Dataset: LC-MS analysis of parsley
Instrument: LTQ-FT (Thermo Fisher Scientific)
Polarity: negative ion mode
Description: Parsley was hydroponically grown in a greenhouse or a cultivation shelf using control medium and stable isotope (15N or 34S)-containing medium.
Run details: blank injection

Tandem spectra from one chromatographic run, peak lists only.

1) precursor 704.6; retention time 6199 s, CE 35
M/Z	Rel. Int.
447.3	10
449.4	52
450.5	29
451.3	9
465.2	12
650.6	14
658.2	9
659.3	8
668.4	12
685.6	98
686.7	100
687.8	89
688.7	71
689.7	19

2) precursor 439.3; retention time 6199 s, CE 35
M/Z	Rel. Int.
285.3	9
295.4	9
323.0	14
354.5	44
375.0	12
377.6	31
381.5	50
384.7	18
393.4	20
394.6	19
395.4	69
403.1	15
421.3	100
425.2	11

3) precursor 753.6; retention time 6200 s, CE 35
M/Z	Rel. Int.
701.8	100

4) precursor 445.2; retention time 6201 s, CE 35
M/Z	Rel. Int.
251.3	3
321.1	6
381.1	100
387.6	4
388.4	9
389.5	11
401.5	9
407.4	22
408.5	14
409.3	12
412.8	4
413.6	9
426.5	12
427.4	14

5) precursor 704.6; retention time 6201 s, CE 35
M/Z	Rel. Int.
448.4	15
449.3	58
450.4	27
451.4	11
650.5	19
658.4	7
660.5	7
668.4	15
669.4	6
685.6	99
686.6	97
687.7	100
688.7	42
689.7	15

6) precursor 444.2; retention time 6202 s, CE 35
M/Z	Rel. Int.
383.0	25
386.4	19
387.4	86
388.4	74
389.3	18
390.4	14
399.3	100
400.0	14
402.1	15
407.5	93
408.6	59
425.4	55
426.5	79
427.6	16

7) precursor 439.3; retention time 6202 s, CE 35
M/Z	Rel. Int.
253.3	12
307.3	7
354.3	11
375.4	7
377.4	7
381.4	37
385.2	9
393.6	11
395.3	39
402.4	9
403.5	13
412.1	10
420.4	14
421.4	100

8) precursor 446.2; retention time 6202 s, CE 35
M/Z	Rel. Int.
277.2	9
382.1	16
389.6	13
401.3	18
402.5	25
407.3	9
408.3	17
410.5	38
413.4	14
414.3	22
419.3	7
429.1	100
430.2	7
431.3	65

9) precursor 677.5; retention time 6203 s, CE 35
M/Z	Rel. Int.
405.1	20
445.4	12
589.5	11
605.6	17
610.6	10
612.9	22
615.9	100
623.3	29
631.4	75
633.3	19
634.3	15
640.8	21
647.5	17
659.7	71

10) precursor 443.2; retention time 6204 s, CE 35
M/Z	Rel. Int.
265.6	6
277.1	5
310.5	5
335.5	5
353.4	15
382.6	6
385.6	4
387.4	16
398.3	9
399.5	13
407.4	100
411.6	5
425.0	12
425.7	12

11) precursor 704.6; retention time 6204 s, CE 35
M/Z	Rel. Int.
447.3	5
448.4	25
449.5	61
450.5	35
451.6	8
641.5	6
650.7	16
658.6	6
660.9	16
685.7	96
686.7	100
687.6	84
688.8	78
689.9	10

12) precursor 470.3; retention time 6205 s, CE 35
M/Z	Rel. Int.
330.7	5
395.3	5
396.4	5
407.6	5
408.3	4
409.3	9
412.2	5
425.3	11
426.3	100
432.4	3
451.4	92
452.3	43
453.4	6
455.2	7

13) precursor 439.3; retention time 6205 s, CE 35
M/Z	Rel. Int.
205.0	6
251.1	8
273.4	7
367.4	10
377.7	6
379.6	15
381.6	38
385.3	6
395.3	23
401.5	10
403.4	10
412.6	7
420.5	13
421.4	100

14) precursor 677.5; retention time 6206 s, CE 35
M/Z	Rel. Int.
425.5	31
504.5	16
593.2	34
595.6	19
608.9	20
614.1	37
615.8	71
617.8	18
633.4	32
636.6	40
641.2	32
641.9	24
659.3	100
659.9	92

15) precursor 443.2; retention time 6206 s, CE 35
M/Z	Rel. Int.
335.3	14
348.5	14
353.3	34
355.5	11
369.2	12
381.4	10
382.6	16
389.3	20
398.4	11
399.4	35
406.8	20
407.5	100
424.4	41
425.5	35

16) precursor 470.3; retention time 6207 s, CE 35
M/Z	Rel. Int.
243.8	4
389.6	5
395.4	4
408.6	6
423.4	4
425.3	17
426.3	100
434.4	5
439.9	4
449.5	5
451.4	81
452.4	41
453.4	20
467.4	4

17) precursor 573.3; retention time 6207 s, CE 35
M/Z	Rel. Int.
519.5	100

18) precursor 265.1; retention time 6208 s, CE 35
M/Z	Rel. Int.
96.9	100

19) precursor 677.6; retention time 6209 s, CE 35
M/Z	Rel. Int.
305.0	18
323.2	15
385.0	21
423.6	34
437.7	24
453.4	20
591.7	25
592.7	19
613.2	93
615.8	100
631.6	18
639.2	27
641.5	66
659.9	87

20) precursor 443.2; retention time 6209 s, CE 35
M/Z	Rel. Int.
333.2	5
335.3	13
337.3	6
353.4	20
355.4	5
380.8	7
382.4	6
383.6	9
387.5	30
399.3	33
407.5	100
415.4	10
424.4	11
425.3	39

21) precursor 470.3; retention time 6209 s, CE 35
M/Z	Rel. Int.
339.5	5
395.7	5
398.9	4
405.7	4
407.3	7
408.0	7
414.1	3
423.5	7
426.3	100
451.4	67
452.4	51
453.6	26
454.5	4
455.5	5

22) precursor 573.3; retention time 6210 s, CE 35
M/Z	Rel. Int.
519.4	100

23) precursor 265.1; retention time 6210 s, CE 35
M/Z	Rel. Int.
96.8	100

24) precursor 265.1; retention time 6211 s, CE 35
M/Z	Rel. Int.
96.9	100

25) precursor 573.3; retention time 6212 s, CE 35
M/Z	Rel. Int.
519.5	100

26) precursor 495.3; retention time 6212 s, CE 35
M/Z	Rel. Int.
431.1	100
433.6	3
450.8	3
457.1	4
459.4	3
477.4	25
478.6	6
479.3	6
480.3	4

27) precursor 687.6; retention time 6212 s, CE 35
M/Z	Rel. Int.
642.6	21
643.7	100
653.6	3

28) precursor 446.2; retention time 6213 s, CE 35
M/Z	Rel. Int.
220.9	30
338.5	21
340.4	13
375.5	25
382.1	27
402.5	31
408.4	70
410.4	93
414.4	53
428.0	100
429.2	95
429.9	24
430.5	34
431.3	28

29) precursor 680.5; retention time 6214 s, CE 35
M/Z	Rel. Int.
419.0	21
425.4	22
503.7	24
599.8	44
600.9	14
622.0	27
626.7	15
633.6	25
634.5	19
635.9	45
644.4	42
661.6	100
662.4	23
665.6	75

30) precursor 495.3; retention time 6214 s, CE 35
M/Z	Rel. Int.
423.6	4
431.2	100
433.5	3
451.0	5
476.6	8
477.5	37
478.5	7
479.3	9
480.3	3
495.3	5

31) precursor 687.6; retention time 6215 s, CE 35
M/Z	Rel. Int.
642.7	27
643.7	100

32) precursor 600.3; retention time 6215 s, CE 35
M/Z	Rel. Int.
347.1	11
372.6	11
510.6	16
538.0	17
542.3	16
556.0	16
556.7	26
561.8	14
563.9	25
564.7	10
581.7	63
582.6	100
583.4	31
585.4	27

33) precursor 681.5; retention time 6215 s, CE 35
M/Z	Rel. Int.
277.4	26
337.5	17
423.2	23
445.3	67
485.3	25
577.2	34
587.6	28
603.4	42
606.6	23
621.7	39
627.6	78
645.8	21
647.5	19
663.6	100

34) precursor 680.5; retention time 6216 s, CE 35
M/Z	Rel. Int.
389.4	22
406.5	27
479.8	17
537.6	15
599.5	39
605.7	28
617.7	17
618.8	18
620.6	31
634.7	24
642.9	23
644.7	13
661.5	100
662.6	82

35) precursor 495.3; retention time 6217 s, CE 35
M/Z	Rel. Int.
431.1	100
433.0	7
433.6	5
451.5	10
457.2	3
472.8	3
476.3	6
477.5	35
478.8	7
479.4	6
480.3	7

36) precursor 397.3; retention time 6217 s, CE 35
M/Z	Rel. Int.
296.5	10
309.5	12
325.4	100
327.4	7
335.5	15
339.4	14
343.4	63
351.6	7
353.3	21
355.3	8
361.4	28
369.1	14
379.3	38
380.4	17

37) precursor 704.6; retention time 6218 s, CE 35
M/Z	Rel. Int.
449.3	22
450.5	30
452.2	21
593.6	8
642.7	16
644.0	11
651.7	30
662.1	17
669.2	24
686.5	65
687.7	100
688.7	88
689.9	23
704.7	56

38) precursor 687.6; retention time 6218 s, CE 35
M/Z	Rel. Int.
628.4	3
642.7	19
643.8	100
645.3	4
653.3	3

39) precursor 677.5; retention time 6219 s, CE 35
M/Z	Rel. Int.
507.7	30
580.5	28
591.3	56
598.9	37
607.9	42
616.8	59
617.7	51
619.7	97
625.5	67
633.2	40
634.5	38
643.6	41
660.8	54
662.0	100

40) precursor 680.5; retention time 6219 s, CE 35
M/Z	Rel. Int.
299.1	14
522.3	14
582.0	25
590.5	20
599.4	17
605.8	58
617.6	47
618.7	35
621.4	12
636.4	49
639.5	24
644.5	36
652.4	24
662.2	100

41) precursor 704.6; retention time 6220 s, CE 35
M/Z	Rel. Int.
449.5	23
450.6	12
451.5	14
582.0	14
637.2	15
649.7	35
651.7	34
659.5	15
669.7	24
686.6	55
687.7	91
688.7	100
689.5	27
704.6	32

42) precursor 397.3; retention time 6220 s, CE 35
M/Z	Rel. Int.
282.0	5
325.4	100
327.7	7
329.1	11
335.5	16
337.4	5
339.2	10
343.4	33
351.6	6
353.2	21
361.4	8
377.5	12
378.4	7
379.3	43

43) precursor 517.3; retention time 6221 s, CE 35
M/Z	Rel. Int.
454.0	3
463.4	100
471.5	3
473.3	5
475.4	12
499.2	11
499.8	3
501.5	8

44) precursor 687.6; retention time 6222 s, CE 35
M/Z	Rel. Int.
641.7	100

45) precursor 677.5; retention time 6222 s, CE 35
M/Z	Rel. Int.
389.3	16
424.4	18
451.6	17
543.3	15
576.1	15
605.7	37
616.9	28
619.9	22
625.6	26
633.9	39
635.4	31
643.1	32
660.8	100
661.9	47

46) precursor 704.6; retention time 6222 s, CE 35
M/Z	Rel. Int.
447.4	13
450.4	18
451.5	19
452.6	14
643.8	13
649.6	19
651.6	18
659.5	28
661.8	17
687.0	100
687.9	23
688.7	41
689.8	41
704.7	18

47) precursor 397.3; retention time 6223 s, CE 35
M/Z	Rel. Int.
289.1	6
325.3	87
331.3	9
333.5	5
335.6	6
343.3	100
351.4	9
353.3	52
354.2	9
361.3	18
369.7	9
377.3	12
379.4	53
380.4	5

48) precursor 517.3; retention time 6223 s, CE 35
M/Z	Rel. Int.
463.4	100
473.4	5
481.3	4
499.6	6
501.6	4

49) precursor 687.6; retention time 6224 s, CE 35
M/Z	Rel. Int.
641.7	100

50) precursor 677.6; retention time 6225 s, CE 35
M/Z	Rel. Int.
271.3	31
409.5	21
599.5	26
605.6	63
617.0	30
618.1	21
619.8	22
621.5	22
633.1	46
635.5	46
649.6	27
660.9	100
661.9	72
664.7	23

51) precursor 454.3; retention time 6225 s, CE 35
M/Z	Rel. Int.
407.5	31
408.4	100
436.2	5

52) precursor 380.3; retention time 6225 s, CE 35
M/Z	Rel. Int.
116.0	100
336.5	59

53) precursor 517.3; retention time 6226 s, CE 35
M/Z	Rel. Int.
463.4	100
473.5	5
475.5	5
489.6	4
499.4	9
501.5	8

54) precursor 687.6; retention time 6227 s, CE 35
M/Z	Rel. Int.
641.7	100

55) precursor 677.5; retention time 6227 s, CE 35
M/Z	Rel. Int.
427.6	15
597.0	13
608.6	10
615.8	63
617.9	29
620.5	19
622.8	25
632.6	18
633.8	16
635.3	12
642.3	9
644.0	13
659.6	87
660.6	100

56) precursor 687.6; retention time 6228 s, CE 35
M/Z	Rel. Int.
641.8	26
642.8	100

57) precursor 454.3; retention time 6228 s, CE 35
M/Z	Rel. Int.
407.5	26
408.5	100
436.0	5

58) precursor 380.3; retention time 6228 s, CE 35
M/Z	Rel. Int.
116.0	100
336.5	53

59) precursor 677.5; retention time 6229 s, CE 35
M/Z	Rel. Int.
349.3	23
424.9	19
475.5	18
529.0	11
591.7	11
614.3	12
616.2	65
617.1	72
617.9	16
634.1	12
636.6	15
646.5	22
659.9	100
661.0	71

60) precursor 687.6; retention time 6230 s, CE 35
M/Z	Rel. Int.
641.7	40
642.7	100

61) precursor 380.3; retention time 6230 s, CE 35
M/Z	Rel. Int.
116.1	100
333.3	3
336.4	45
362.3	6

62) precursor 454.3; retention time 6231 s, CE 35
M/Z	Rel. Int.
407.6	21
408.4	100
436.2	5

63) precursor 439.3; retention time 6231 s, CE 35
M/Z	Rel. Int.
244.0	14
333.4	20
355.3	15
378.7	35
379.4	19
380.6	88
381.5	82
382.4	100
387.4	25
396.3	25
397.6	36
421.6	17
422.9	86
423.5	63

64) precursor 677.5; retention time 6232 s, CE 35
M/Z	Rel. Int.
343.4	11
597.4	40
614.0	37
615.7	100
616.8	21
632.3	19
633.9	24
634.9	15
635.6	14
642.9	13
650.6	16
659.6	78
660.8	14
663.5	14

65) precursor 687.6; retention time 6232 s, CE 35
M/Z	Rel. Int.
641.9	35
642.8	100

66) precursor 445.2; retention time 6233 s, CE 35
M/Z	Rel. Int.
337.2	7
338.4	5
353.5	6
355.2	6
381.0	100
386.2	5
399.0	4
401.3	10
407.5	18
408.3	10
409.4	11
413.3	16
417.4	8
429.1	9

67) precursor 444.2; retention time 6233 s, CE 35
M/Z	Rel. Int.
345.3	17
353.3	36
354.6	21
381.6	16
383.6	22
387.4	52
388.6	42
390.5	21
399.2	69
400.5	45
407.5	100
408.5	62
415.6	39
425.4	99

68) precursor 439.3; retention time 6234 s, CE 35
M/Z	Rel. Int.
151.1	23
325.4	40
333.2	19
380.5	52
381.5	62
382.3	34
387.6	29
395.0	26
396.6	22
397.4	72
403.4	41
405.5	26
422.5	100
423.4	85

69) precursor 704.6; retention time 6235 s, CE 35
M/Z	Rel. Int.
447.6	7
448.3	15
449.4	48
450.4	17
629.7	5
650.5	9
658.7	5
668.4	5
669.3	5
685.6	54
686.7	84
687.8	100
688.7	48
689.6	15

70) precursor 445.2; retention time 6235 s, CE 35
M/Z	Rel. Int.
353.4	6
381.1	100
383.3	4
390.4	4
401.1	6
407.4	11
408.5	8
409.3	25
413.3	10
417.2	3

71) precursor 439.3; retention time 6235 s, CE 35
M/Z	Rel. Int.
323.2	23
325.0	9
338.6	14
365.7	9
371.2	43
377.3	20
380.5	38
381.5	48
385.2	17
393.4	25
395.5	46
403.2	47
419.0	10
421.3	100

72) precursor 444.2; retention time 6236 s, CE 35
M/Z	Rel. Int.
135.0	20
151.0	23
313.2	15
381.1	17
387.3	70
389.2	35
399.5	100
407.3	59
408.4	67
413.4	25
416.5	29
425.4	61
426.4	22
429.4	16

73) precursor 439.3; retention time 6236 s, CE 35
M/Z	Rel. Int.
217.2	23
285.4	27
325.3	19
353.6	22
367.4	22
375.1	18
378.7	59
380.6	84
387.1	26
397.3	100
405.4	50
413.5	20
422.3	90
423.3	91

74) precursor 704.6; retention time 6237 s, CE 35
M/Z	Rel. Int.
447.4	10
448.4	10
449.4	33
450.4	10
636.4	6
644.5	4
650.6	7
660.8	8
668.5	6
685.7	100
686.6	65
687.6	79
688.7	34
689.7	4

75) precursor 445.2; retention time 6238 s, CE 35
M/Z	Rel. Int.
339.2	4
353.3	11
381.1	100
387.4	4
388.4	9
389.4	10
402.3	9
407.5	8
408.4	8
409.4	15
413.4	31
426.2	8
427.4	17
429.3	5

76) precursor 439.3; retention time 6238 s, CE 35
M/Z	Rel. Int.
267.1	6
281.9	4
323.0	19
363.5	6
377.5	8
379.3	9
380.5	20
381.6	31
385.2	5
393.4	7
395.4	26
401.3	4
403.1	17
421.5	100

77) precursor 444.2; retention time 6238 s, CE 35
M/Z	Rel. Int.
253.4	35
278.5	30
335.4	29
372.2	32
381.4	39
387.4	84
389.5	31
399.4	79
403.2	19
407.3	100
408.4	63
415.7	22
425.2	56
426.4	36

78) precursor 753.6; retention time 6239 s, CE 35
M/Z	Rel. Int.
701.7	100

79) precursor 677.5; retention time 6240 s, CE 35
M/Z	Rel. Int.
531.9	15
604.6	16
613.0	43
615.7	100
617.8	35
619.4	23
623.6	13
633.0	41
634.0	31
639.3	30
641.8	31
659.7	67
662.1	28
677.6	14

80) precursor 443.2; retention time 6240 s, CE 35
M/Z	Rel. Int.
333.1	20
337.5	24
339.5	23
353.3	76
355.4	20
363.2	14
381.1	31
387.4	100
399.1	62
403.2	14
406.2	19
407.4	97
424.5	98
425.4	61

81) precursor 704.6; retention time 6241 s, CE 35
M/Z	Rel. Int.
448.5	11
449.4	72
450.5	32
502.2	10
603.8	8
650.8	9
658.3	13
668.6	16
685.6	74
686.8	91
687.8	100
688.6	39
689.6	11
704.9	14

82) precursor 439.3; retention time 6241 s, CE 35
M/Z	Rel. Int.
205.0	11
281.4	15
294.3	14
321.6	14
323.3	29
339.4	12
349.4	11
371.2	25
377.5	20
381.3	74
393.7	12
395.5	25
403.3	43
421.4	100

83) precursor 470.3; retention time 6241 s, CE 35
M/Z	Rel. Int.
218.0	3
269.1	4
352.2	4
353.4	3
381.5	3
382.9	11
389.6	4
415.7	8
423.3	4
426.3	100
451.5	35
452.4	20
453.4	5

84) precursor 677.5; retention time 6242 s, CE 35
M/Z	Rel. Int.
407.1	36
427.4	31
565.8	21
591.6	30
593.0	55
595.6	20
606.4	21
615.7	51
633.4	28
634.2	24
638.5	19
641.3	49
659.1	44
659.8	100

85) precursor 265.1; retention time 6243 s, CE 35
M/Z	Rel. Int.
96.8	100

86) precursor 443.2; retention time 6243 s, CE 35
M/Z	Rel. Int.
295.1	11
335.4	15
337.3	19
353.2	38
355.2	23
387.2	39
388.6	15
391.3	31
398.6	10
399.5	14
400.4	13
407.4	100
415.3	11
425.4	25

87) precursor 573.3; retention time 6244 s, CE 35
M/Z	Rel. Int.
519.4	100

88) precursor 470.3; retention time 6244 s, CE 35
M/Z	Rel. Int.
241.2	3
284.8	6
390.5	7
395.3	6
425.3	4
426.4	100
427.3	5
432.4	4
434.5	4
451.4	51
452.4	27
453.4	7
455.4	3

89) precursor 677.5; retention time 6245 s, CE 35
M/Z	Rel. Int.
457.5	27
577.7	20
593.3	22
595.4	13
599.3	17
612.9	90
615.4	42
616.1	46
632.6	15
634.0	15
640.6	16
641.5	43
646.7	37
659.5	100

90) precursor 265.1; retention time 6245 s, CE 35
M/Z	Rel. Int.
96.8	100

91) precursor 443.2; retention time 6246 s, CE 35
M/Z	Rel. Int.
241.1	12
337.5	12
339.5	12
353.4	44
355.4	11
371.1	15
387.4	46
389.3	16
397.5	10
399.5	17
407.4	100
415.4	12
425.3	64
426.8	9
